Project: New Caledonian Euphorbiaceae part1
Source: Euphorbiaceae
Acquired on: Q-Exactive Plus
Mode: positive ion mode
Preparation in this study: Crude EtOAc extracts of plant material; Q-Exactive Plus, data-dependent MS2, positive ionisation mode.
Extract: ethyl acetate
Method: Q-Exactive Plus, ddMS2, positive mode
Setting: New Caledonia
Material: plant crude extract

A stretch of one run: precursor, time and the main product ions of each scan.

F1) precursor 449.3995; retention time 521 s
m/z (Th) | 57.071 | 69.070 | 71.086 | 83.086 | 95.086 | 97.101 | 109.101 | 119.086 | 135.117 | 137.096 | 139.075 | 151.112 | 165.091 | 179.143 | 193.159 | 347.294 | 403.393 | 431.389
int | 43 | 37 | 34 | 61 | 29 | 58 | 24 | 28 | 24 | 42 | 100 | 38 | 49 | 31 | 31 | 26 | 74 | 41

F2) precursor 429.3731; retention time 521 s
m/z (Th) | 57.071 | 69.070 | 71.086 | 81.070 | 83.086 | 85.102 | 95.086 | 97.102 | 107.086 | 109.102 | 121.101 | 135.117 | 159.117 | 165.091 | 175.112 | 311.295 | 411.363 | 429.373
int | 55 | 53 | 52 | 100 | 33 | 36 | 98 | 33 | 42 | 51 | 35 | 32 | 44 | 98 | 59 | 46 | 62 | 76

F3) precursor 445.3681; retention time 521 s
m/z (Th) | 55.055 | 57.071 | 69.071 | 71.086 | 81.070 | 83.086 | 85.102 | 93.070 | 95.086 | 97.102 | 107.086 | 109.101 | 111.117 | 135.117 | 139.075 | 149.132 | 165.055 | 165.091
int | 25 | 60 | 82 | 42 | 52 | 61 | 22 | 25 | 53 | 44 | 28 | 33 | 25 | 21 | 100 | 19 | 23 | 38

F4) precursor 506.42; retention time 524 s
m/z (Th) | 55.055 | 57.071 | 69.070 | 71.050 | 71.086 | 81.070 | 83.086 | 85.102 | 95.086 | 97.101 | 109.102 | 111.117 | 123.117 | 125.060 | 127.039 | 137.060 | 167.070 | 311.294
int | 23 | 51 | 47 | 48 | 48 | 49 | 43 | 21 | 60 | 33 | 41 | 40 | 34 | 100 | 53 | 37 | 50 | 56

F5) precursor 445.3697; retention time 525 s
m/z (Th) | 55.055 | 57.071 | 69.070 | 71.086 | 81.070 | 83.086 | 85.101 | 95.086 | 97.101 | 109.101 | 125.060 | 135.080 | 137.060 | 139.075 | 151.075 | 165.091 | 179.070 | 417.373
int | 10 | 28 | 34 | 21 | 18 | 24 | 15 | 18 | 19 | 12 | 24 | 11 | 70 | 18 | 21 | 27 | 100 | 11

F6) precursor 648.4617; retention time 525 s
m/z (Th) | 63.995 | 63.999 | 67.056 | 69.071 | 81.071 | 93.071 | 95.087 | 105.071 | 107.087 | 109.103 | 119.087 | 121.102 | 123.118 | 135.118 | 145.103 | 161.135 | 171.118 | 463.200
int | 14 | 100 | 8 | 17 | 74 | 17 | 41 | 12 | 36 | 29 | 16 | 29 | 10 | 15 | 9 | 9 | 8 | 8

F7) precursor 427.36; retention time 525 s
m/z (Th) | 64.012 | 69.071 | 81.071 | 83.087 | 95.087 | 97.103 | 107.087 | 109.102 | 111.118 | 121.102 | 123.118 | 133.103 | 135.118 | 137.134 | 149.134 | 163.150 | 165.093 | 205.197
int | 24 | 31 | 34 | 22 | 100 | 15 | 28 | 77 | 13 | 35 | 33 | 12 | 32 | 20 | 27 | 21 | 50 | 32

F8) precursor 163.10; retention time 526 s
m/z (Th) | 54.035 | 81.046 | 89.040 | 95.061 | 107.050 | 107.086 | 113.964 | 117.034 | 121.065 | 121.102 | 122.072 | 135.045 | 135.105 | 136.048 | 136.088 | 140.083 | 145.029 | 163.099
int | 71 | 54 | 12 | 11 | 11 | 13 | 6 | 35 | 8 | 7 | 85 | 100 | 7 | 7 | 43 | 6 | 63 | 84

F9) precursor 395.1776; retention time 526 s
m/z (Th) | 57.071 | 69.071 | 81.071 | 89.061 | 98.097 | 182.155 | 311.119 | 312.121
int | 6 | 4 | 5 | 5 | 100 | 15 | 54 | 5

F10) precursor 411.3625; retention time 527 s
m/z (Th) | 69.071 | 81.070 | 83.086 | 93.070 | 95.086 | 107.086 | 109.101 | 119.086 | 121.101 | 123.117 | 133.102 | 135.117 | 137.133 | 147.117 | 149.132 | 161.133 | 163.148 | 203.180
int | 18 | 49 | 15 | 19 | 52 | 41 | 60 | 19 | 30 | 100 | 16 | 65 | 15 | 25 | 60 | 19 | 23 | 19

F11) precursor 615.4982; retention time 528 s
m/z (Th) | 67.055 | 69.071 | 81.070 | 83.086 | 89.060 | 93.070 | 95.086 | 107.086 | 109.101 | 119.086 | 121.101 | 123.117 | 133.086 | 133.101 | 135.117 | 145.101 | 149.133 | 161.133
int | 34 | 36 | 68 | 24 | 100 | 33 | 61 | 34 | 45 | 25 | 44 | 23 | 35 | 29 | 28 | 26 | 26 | 24

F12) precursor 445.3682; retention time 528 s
m/z (Th) | 57.071 | 64.090 | 69.071 | 71.086 | 81.070 | 83.086 | 85.102 | 95.086 | 97.101 | 107.086 | 109.102 | 137.060 | 139.075 | 151.075 | 165.091 | 177.091 | 179.070 | 417.372
int | 66 | 36 | 71 | 46 | 32 | 47 | 27 | 35 | 34 | 20 | 24 | 100 | 34 | 35 | 31 | 21 | 91 | 26
